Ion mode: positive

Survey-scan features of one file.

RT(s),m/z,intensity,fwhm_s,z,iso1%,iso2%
638,367.154,6.2e1,6,-,-,-
640,476.282,1.9e2,8,-,-,-
643,518.330,5.0e2,8,1,30,-
644,113.968,5.2e1,87,1,14,-
658,277.221,2.9e2,8,-,-,-
668,333.249,1.0e2,8,-,-,-
671,158.967,7.6e1,65,-,-,-
673,478.300,1.4e2,7,-,-,-
676,520.347,4.1e2,7,1,31,6
677,579.290,7.4e1,8,1,34,-
681,353.276,6.9e1,6,-,-,-
682,522.287,5.7e1,2,-,-,-
688,333.248,1.4e2,7,-,-,-
688,469.242,1.0e2,8,1,31,-
689,478.298,6.7e2,6,1,29,6
690,487.252,2.3e2,7,-,-,-
691,335.264,9.1e1,8,-,-,-
692,520.342,1.4e3,6,1,30,7
695,579.291,1.1e2,7,1,31,-
695,532.348,6.5e1,6,-,-,-
696,353.273,2.8e2,6,-,-,-
696,537.310,9.7e1,4,-,-,-
697,261.227,6.7e1,5,-,-,-
697,532.356,7.3e1,7,-,-,-
697,354.281,7.0e1,4,-,-,-
706,279.237,1.1e2,4,1,21,-
707,522.290,1.2e2,6,1,30,-
712,496.343,6.7e1,3,-,-,-
713,496.350,7.8e1,3,-,-,-
714,489.271,6.5e1,5,-,-,-
714,335.267,5.8e1,4,-,-,-
716,335.262,7.0e1,6,1,26,9
722,440.365,8.0e1,6,-,-,-
723,484.396,6.6e1,6,-,-,-
723,380.333,6.0e1,6,-,-,-
724,379.309,5.6e1,6,-,-,-
724,401.292,8.7e1,6,-,-,-
725,335.285,9.7e1,6,-,-,-
725,396.339,5.4e1,5,1,25,-
725,357.268,8.1e1,7,1,30,-
728,454.299,1.4e2,6,1,27,-
731,496.345,4.0e2,6,1,31,-
731,579.303,7.2e1,8,1,31,-
735,522.361,6.3e1,5,1,27,-
737,139.992,5.2e1,31,-,-,-
738,158.968,5.3e1,17,-,-,-
742,139.994,5.4e1,10,-,-,-
752,522.361,2.1e2,6,-,-,-
755,139.991,5.0e1,3,-,-,-
763,184.990,5.2e1,28,1,10,-
773,139.992,6.0e1,27,-,-,-
775,337.281,7.9e1,7,-,-,-
801,184.991,6.0e1,11,-,-,-
814,491.282,5.0e1,7,-,-,-
814,447.256,5.1e1,10,1,34,-
816,311.263,2.1e2,9,1,21,-
816,465.265,6.6e1,5,-,-,-
842,184.989,6.4e1,4,-,-,-
849,279.236,5.0e1,3,-,-,-
853,531.410,1.0e2,7,-,-,-
853,711.476,7.0e1,6,1,39,14
853,549.418,5.1e1,4,1,56,-
870,143.965,6.2e1,77,-,-,-
873,311.264,1.4e2,14,-,-,-
873,271.102,5.1e1,5,-,-,-
874,541.192,6.3e1,12,-,-,-
874,447.256,4.3e2,13,1,27,8
874,270.100,1.1e2,14,-,-,-
875,465.267,4.3e2,15,1,29,8
875,539.199,1.2e2,16,-,-,-
875,271.099,6.1e1,6,-,-,-
877,448.262,1.1e2,14,1,19,-
878,256.269,6.4e1,5,1,21,-
878,505.263,1.1e2,12,-,-,-
879,505.260,1.3e2,11,-,-,-
880,637.317,7.6e1,3,-,-,-
882,184.988,6.4e1,4,-,-,-
891,182.968,5.4e1,15,-,-,-
892,282.285,9.8e1,5,1,25,-
892,141.000,6.0e1,3,-,-,-
893,143.964,6.9e1,17,-,-,-
897,313.278,1.0e2,12,-,-,-
900,313.282,1.0e2,9,-,-,-
901,243.892,8.3e1,15,-,-,-
902,141.001,7.3e1,11,-,-,-
905,141.988,9.5e1,41,-,-,-
906,182.969,6.2e1,4,-,-,-
908,143.965,1.1e2,52,-,-,-
908,145.961,5.1e1,19,-,-,-
909,100.510,2.3e2,50,-,-,-
909,110.021,5.7e1,45,-,-,-
910,141.963,5.7e1,11,-,-,-
910,112.018,4.3e2,55,-,-,-
910,243.890,9.3e1,8,-,-,-
912,243.893,9.8e1,8,-,-,-
912,112.521,9.2e1,50,-,-,-
913,111.524,1.6e2,52,-,-,-
914,111.018,8.2e2,64,-,-,-
914,182.970,7.4e1,19,-,-,-
914,100.014,6.1e1,49,-,-,-
915,139.992,2.0e2,53,-,-,-
915,115.969,5.9e1,37,-,-,-
915,223.995,5.3e1,40,-,-,-
917,140.999,8.2e1,42,-,-,-
917,113.019,9.3e1,46,-,-,-
918,186.986,6.4e1,38,-,-,-
918,145.958,5.4e1,7,-,-,-
919,593.280,7.4e1,3,-,-,-
919,559.141,5.2e1,3,1,51,-
919,184.991,1.3e2,47,-,-,-
920,141.965,7.7e1,12,-,-,-
922,799.543,8.1e1,13,1,54,-
923,578.569,5.0e1,5,-,-,-
927,552.560,5.1e1,10,-,-,-
931,186.982,5.2e1,15,-,-,-
932,592.580,5.3e1,7,-,-,-
933,594.605,5.0e1,13,-,-,-
933,184.991,1.0e2,28,-,-,-
934,564.554,5.6e1,10,-,-,-
934,550.540,5.6e1,19,-,-,-
934,182.971,6.1e1,9,-,-,-
937,243.891,6.5e1,17,-,-,-
937,578.565,5.4e1,8,-,-,-
939,182.971,5.3e1,10,-,-,-
941,338.348,3.4e2,9,-,-,-
941,406.336,1.7e2,9,1,31,-
941,339.356,8.6e1,8,-,-,-
941,590.578,6.1e1,7,-,-,-
941,566.571,5.8e1,5,-,-,-
941,580.584,5.6e1,30,-,-,-
941,524.521,5.3e1,6,-,-,-
941,384.354,1.2e2,9,1,34,-
942,538.541,5.3e1,19,-,-,-
943,592.586,6.4e1,4,-,-,-
944,568.583,4.9e1,10,-,-,-
944,562.542,5.4e1,6,-,-,-
945,937.597,1.7e2,11,1,59,25
946,932.641,8.4e1,12,-,-,-
947,591.541,5.6e1,12,-,-,-
947,596.612,5.1e1,7,-,-,-
948,397.223,5.1e1,2,-,-,-
948,564.559,7.3e1,22,-,-,-
948,538.537,5.5e1,12,1,52,-
949,395.227,8.3e1,6,-,-,-
949,566.575,6.6e1,14,-,-,-
949,576.557,5.7e1,15,-,-,-
949,608.616,5.9e1,13,-,-,-
949,610.626,5.3e1,9,-,-,-
949,524.524,5.2e1,15,-,-,-
950,143.965,6.4e1,23,-,-,-
950,632.619,5.5e1,13,-,-,-
951,550.545,6.0e1,4,-,-,-
951,590.572,5.9e1,14,-,-,-
953,602.569,5.0e1,25,-,-,-
953,536.526,5.3e1,11,-,-,-
954,580.587,7.3e1,9,-,-,-
954,538.544,6.5e1,10,-,-,-
954,634.635,5.5e1,12,-,-,-
955,568.588,5.4e1,12,-,-,-
955,618.601,6.0e1,19,-,-,-
956,554.575,5.2e1,19,-,-,-
957,606.605,7.0e1,16,1,54,-
957,184.994,6.0e1,10,-,-,-
957,576.561,6.0e1,18,-,-,-
958,284.301,1.6e2,4,1,21,-
958,564.550,6.4e1,4,-,-,-
959,582.600,5.9e1,24,-,-,-
960,590.572,6.0e1,23,-,-,-
962,310.315,4.0e2,5,1,22,-
962,568.591,6.5e1,5,-,-,-
962,622.641,5.6e1,8,-,-,-
963,566.576,7.5e1,5,-,-,-
963,552.558,6.0e1,28,-,-,-
963,636.653,5.1e1,20,-,-,-
964,578.578,6.8e1,12,-,-,-
964,554.569,5.1e1,11,-,-,-
965,550.540,7.1e1,45,-,-,-
965,620.615,5.9e1,43,-,-,-
965,538.538,4.9e1,6,-,-,-
966,608.617,6.5e1,10,-,-,-
967,592.587,8.1e1,35,-,-,-
968,568.587,6.0e1,19,-,-,-
969,580.585,7.3e1,24,-,-,-
970,576.552,5.3e1,8,-,-,-
970,562.539,5.3e1,14,1,49,-
970,646.633,5.1e1,14,-,-,-
970,608.621,6.6e1,8,1,47,-
971,336.333,1.3e2,4,-,-,-
971,538.539,5.4e1,19,-,-,-
972,338.349,6.7e1,19,-,-,-
972,338.347,7.2e1,4,-,-,-
973,632.615,6.4e1,22,-,-,-
975,604.578,5.6e1,4,-,-,-
975,618.604,5.3e1,18,-,-,-
975,562.544,5.0e1,5,-,-,-
976,604.590,6.4e1,44,-,-,-
976,633.158,5.1e1,3,-,-,-
977,578.573,6.6e1,38,-,-,-
977,594.603,6.8e1,6,-,-,-
977,554.571,5.0e1,15,-,-,-
978,622.630,6.7e1,22,-,-,-
978,618.607,5.2e1,7,-,-,-
978,648.647,5.8e1,4,-,-,-
979,144.987,7.6e1,75,-,-,-
979,634.631,5.6e1,19,-,-,-
981,606.600,7.3e1,16,-,-,-
983,592.582,6.2e1,5,-,-,-
983,662.662,5.0e1,29,-,-,-
983,618.598,5.2e1,6,-,-,-
984,594.607,7.1e1,23,-,-,-
984,568.582,5.0e1,5,-,-,-
985,144.989,8.0e1,12,-,-,-
985,608.621,6.2e1,13,-,-,-
985,593.582,5.0e1,4,-,-,-
985,624.645,5.2e1,12,-,-,-
986,566.568,5.4e1,9,-,-,-
989,101.073,1.6e2,79,-,-,-
989,613.195,8.8e1,7,-,-,-
989,592.591,6.3e1,10,1,56,-
990,625.213,1.2e2,10,-,-,-
990,638.227,5.9e1,7,1,63,50
990,580.587,5.7e1,10,-,-,-
990,626.209,8.2e1,9,-,-,-
991,610.193,4.4e2,10,1,58,44
991,624.208,1.8e2,11,-,-,-
991,590.575,5.3e1,6,-,-,-
991,614.190,5.1e1,5,-,-,-
992,646.626,5.1e1,7,-,-,-
993,594.596,5.5e1,5,-,-,-
995,552.554,5.3e1,10,-,-,-
996,338.348,5.8e1,15,-,-,-
996,566.568,4.9e1,4,-,-,-
1000,803.552,2.3e2,4,1,57,-
1000,429.252,7.4e1,4,1,34,-
1000,590.575,5.4e1,5,-,-,-
1000,413.270,9.3e2,4,1,31,-
1000,391.288,6.7e2,4,1,24,-
1000,149.027,1.9e2,5,-,-,-
1000,279.169,8.9e1,4,-,-,-
1001,149.029,1.2e2,5,-,-,-
1001,415.288,5.9e1,5,-,-,-
1001,167.038,5.6e1,4,-,-,-
1001,393.305,2.5e2,5,1,25,-
1001,634.638,5.7e1,16,-,-,-
1001,783.592,5.7e1,4,1,52,-
1001,580.593,5.3e1,5,-,-,-
1002,393.303,2.6e2,4,-,-,-
1002,371.319,7.1e1,3,-,-,-
1002,632.623,5.5e1,5,-,-,-
1003,594.595,6.8e1,8,-,-,-
1003,608.617,5.7e1,11,-,-,-
1003,622.639,5.0e1,5,-,-,-
1005,636.646,5.7e1,3,-,-,-
1007,632.618,4.9e1,3,-,-,-
1008,391.293,9.9e1,9,-,-,-
1010,541.131,8.6e1,5,-,-,-
1010,550.187,6.9e1,6,1,54,-
1010,604.588,6.1e1,17,-,-,-
1010,536.172,3.7e2,5,1,56,41
1010,594.604,6.2e1,8,-,-,-
1010,604.580,5.0e1,10,-,-,-
1011,634.633,5.7e1,8,-,-,-
1011,542.139,5.0e1,4,-,-,-
1011,648.643,5.4e1,7,-,-,-
1012,393.303,5.2e1,6,-,-,-
1013,562.539,5.2e1,11,1,55,-
1014,636.648,5.3e1,9,-,-,-
1014,578.558,5.4e1,4,-,-,-
1015,592.581,6.7e1,9,-,-,-
1015,576.550,5.0e1,11,-,-,-
1016,582.597,5.6e1,11,-,-,-
1017,391.291,5.6e1,11,-,-,-
1019,590.565,5.0e1,11,-,-,-
1020,340.359,1.9e2,5,-,-,-
1020,266.177,9.8e1,5,-,-,-
1020,338.321,2.5e3,2,-,-,-
1020,339.343,1.4e3,3,-,-,-
1020,675.686,3.9e2,3,1,59,-
1020,338.787,2.5e2,3,-,-,-
1020,250.181,2.2e2,4,-,-,-
1020,338.869,1.6e2,2,-,-,-
1020,228.202,1.3e2,3,-,-,-
1020,406.335,1.1e2,4,-,-,-
1021,250.184,2.3e2,4,-,-,-
1021,321.322,2.1e2,4,1,30,-
1021,957.586,5.4e1,4,-,-,-
1021,959.580,4.5e2,8,1,60,-
1021,954.622,1.5e2,7,1,74,-
1021,312.334,1.2e2,4,-,-,-
1021,961.600,8.3e1,3,-,-,-
1022,616.584,6.1e1,9,-,-,-
1022,592.579,7.5e1,5,-,-,-
1022,662.665,6.5e1,5,-,-,-
1022,660.641,5.7e1,7,-,-,-
1022,893.505,5.4e1,10,1,66,-
1022,621.619,5.2e1,10,-,-,-
1022,577.548,5.1e1,17,-,-,-
1023,606.602,8.2e1,23,-,-,-
1023,933.534,8.1e1,8,-,-,-
1023,608.616,7.6e1,8,-,-,-
1023,550.537,5.8e1,18,-,-,-
1023,579.564,5.2e1,11,-,-,-
1023,617.571,4.9e1,11,-,-,-
1024,564.557,7.4e1,17,-,-,-
1024,592.589,6.5e1,12,-,-,-
1024,630.599,5.9e1,18,-,-,-
1024,605.584,5.0e1,7,-,-,-
1024,620.615,7.8e1,31,-,-,-
1024,591.571,6.0e1,3,-,-,-
1024,658.619,5.1e1,4,-,-,-
1024,609.610,5.1e1,10,-,-,-
1024,357.268,4.9e1,6,-,-,-
1025,632.609,6.5e1,6,-,-,-
1025,568.584,5.7e1,11,-,-,-
1025,554.570,5.6e1,8,-,-,-
1025,607.602,7.5e1,14,-,-,-
1025,604.579,7.0e1,13,-,-,-
1025,610.633,6.6e1,16,-,-,-
1025,552.560,5.9e1,4,-,-,-
1025,678.681,5.3e1,7,-,-,-
1026,593.585,5.5e1,4,-,-,-
1026,634.637,7.5e1,6,1,50,-
1027,606.606,7.9e1,11,-,-,-
1027,618.603,7.0e1,2,-,-,-
1027,552.550,6.5e1,27,-,-,-
1027,602.559,5.6e1,6,-,-,-
1027,580.585,8.1e1,24,-,-,-
1027,591.562,5.6e1,5,-,-,-
1028,578.569,6.9e1,18,-,-,-
1028,596.612,6.7e1,11,-,-,-
1028,538.537,5.9e1,26,-,-,-
1029,680.485,1.1e2,4,-,-,-
1029,750.530,1.1e3,6,1,47,14
1029,764.542,7.3e2,6,1,47,-
1029,708.520,5.6e2,7,1,46,17
1029,763.526,5.3e2,6,-,-,-
1029,694.505,4.7e2,7,1,51,14
1029,742.502,1.4e2,7,1,50,-
1029,701.422,7.9e1,7,-,-,-
1029,748.549,7.3e1,6,1,39,-
1029,664.669,6.5e1,12,-,-,-
1029,576.556,6.0e1,19,-,-,-
1029,603.567,5.1e1,10,-,-,-
1030,685.444,5.6e2,7,1,49,13
1030,663.463,3.8e2,6,1,48,14
1030,747.534,1.3e2,5,-,-,-
1030,742.514,1.3e2,5,1,54,-
1030,680.493,9.6e1,8,-,-,-
1030,736.556,5.8e1,4,-,-,-
1030,638.664,4.9e1,6,-,-,-
1031,676.671,5.8e1,18,-,-,-
1031,609.615,5.6e1,7,-,-,-
1032,688.668,5.5e1,12,-,-,-
1032,540.550,5.4e1,5,-,-,-
1032,618.597,7.6e1,38,-,-,-
1032,648.650,6.9e1,16,-,-,-
1032,582.594,6.4e1,6,-,-,-
1033,702.682,5.1e1,8,-,-,-
1033,602.572,5.1e1,6,-,-,-
1034,605.581,5.7e1,12,-,-,-
1034,419.322,5.3e1,11,-,-,-
1034,594.603,9.6e1,21,-,-,-
1034,608.616,8.5e1,10,-,-,-
1034,610.627,7.5e1,5,-,-,-
1034,644.613,5.6e1,15,-,-,-
1034,554.568,5.2e1,9,-,-,-
1035,552.551,7.0e1,28,1,45,-
1035,660.643,5.7e1,21,1,53,-
1035,548.516,5.4e1,3,-,-,-
1035,538.541,5.4e1,4,-,-,-
1035,622.630,7.8e1,28,-,-,-
1035,564.547,6.6e1,4,-,-,-
1035,664.678,5.9e1,6,-,-,-
1036,576.549,6.7e1,25,-,-,-
1036,602.562,5.8e1,23,-,-,-
1036,536.515,5.2e1,5,-,-,-
1036,607.596,4.9e1,7,-,-,-
1036,580.586,8.4e1,15,-,-,-
1037,566.568,7.6e1,23,-,-,-
1037,674.646,5.1e1,4,-,-,-
1037,606.598,8.5e1,24,-,-,-
1037,548.525,5.3e1,3,-,-,-
1038,662.657,6.9e1,15,1,54,-
1038,616.580,6.1e1,6,-,-,-
1038,620.613,8.3e1,10,-,-,-
1038,578.571,7.3e1,8,-,-,-
1038,664.666,6.6e1,9,-,-,-
1038,593.582,5.8e1,3,-,-,-
1039,775.549,7.4e1,6,-,-,-
1039,624.644,6.6e1,6,-,-,-
1039,540.550,5.8e1,6,-,-,-
1040,636.641,8.3e1,20,-,-,-
1040,648.640,7.5e1,10,-,-,-
1040,630.600,4.9e1,6,-,-,-
1040,522.505,5.1e1,26,-,-,-
1040,607.603,5.1e1,8,-,-,-
1041,646.630,6.2e1,8,-,-,-
1041,579.573,5.1e1,8,-,-,-
1042,634.628,8.5e1,19,1,56,-
1042,604.582,7.3e1,22,-,-,-
